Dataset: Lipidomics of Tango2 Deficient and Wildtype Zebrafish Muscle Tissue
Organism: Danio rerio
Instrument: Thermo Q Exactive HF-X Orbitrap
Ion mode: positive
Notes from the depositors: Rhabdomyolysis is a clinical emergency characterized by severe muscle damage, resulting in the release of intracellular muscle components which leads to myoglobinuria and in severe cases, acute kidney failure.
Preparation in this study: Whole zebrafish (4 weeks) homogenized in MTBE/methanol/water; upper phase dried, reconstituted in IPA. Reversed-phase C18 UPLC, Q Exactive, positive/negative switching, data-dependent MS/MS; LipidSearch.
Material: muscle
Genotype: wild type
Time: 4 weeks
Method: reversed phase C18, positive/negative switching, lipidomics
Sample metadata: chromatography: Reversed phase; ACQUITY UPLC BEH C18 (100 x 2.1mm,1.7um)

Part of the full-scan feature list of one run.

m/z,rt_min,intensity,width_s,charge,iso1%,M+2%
664.624,11.83,3.0e7,8,1,45,-
824.656,11.83,2.9e7,6,-,-,-
822.600,11.83,2.8e7,9,1,49,-
844.688,11.83,2.4e7,8,1,56,-
681.582,11.83,1.8e7,8,1,42,-
906.722,11.83,1.8e7,27,1,67,-
856.643,11.83,1.7e7,6,1,73,20
903.564,11.83,1.3e7,5,-,-,-
687.595,11.83,1.3e7,5,-,-,-
829.615,11.83,1.1e7,5,-,-,-
851.707,11.83,9.8e6,11,-,-,-
588.572,11.83,8.6e6,13,-,-,-
1576.265,11.83,8.4e6,9,1,87,-
641.586,11.83,7.4e6,11,-,-,-
711.555,11.83,4.7e6,5,-,-,-
944.707,11.85,6.1e7,8,1,62,23
1548.275,11.85,5.6e7,6,1,91,47
768.636,11.85,3.6e7,13,1,56,16
407.316,11.85,3.3e7,6,1,24,-
795.638,11.85,1.9e7,8,-,-,-
1547.291,11.85,1.8e7,5,-,-,-
782.604,11.85,1.6e7,11,-,-,-
1562.250,11.85,1.5e7,6,1,80,47
487.282,11.85,1.4e7,6,-,-,-
821.590,11.85,1.4e7,16,-,-,-
333.279,11.85,1.4e7,8,-,-,-
821.707,11.85,1.4e7,6,-,-,-
792.592,11.85,1.4e7,16,1,59,-
1596.195,11.85,1.3e7,5,-,-,-
606.583,11.85,9.8e6,13,-,-,-
808.628,11.85,9.3e6,13,1,48,-
755.644,11.85,9.1e6,8,-,-,-
835.687,11.85,7.6e6,9,-,-,-
1602.284,11.85,6.9e6,5,-,-,-
1534.218,11.85,6.6e6,10,1,67,-
850.628,11.85,5.3e6,11,-,-,-
351.290,11.85,5.0e6,5,-,-,-
861.700,11.85,4.6e6,16,-,-,-
657.582,11.87,7.1e7,6,1,48,13
796.619,11.87,4.5e7,6,1,45,-
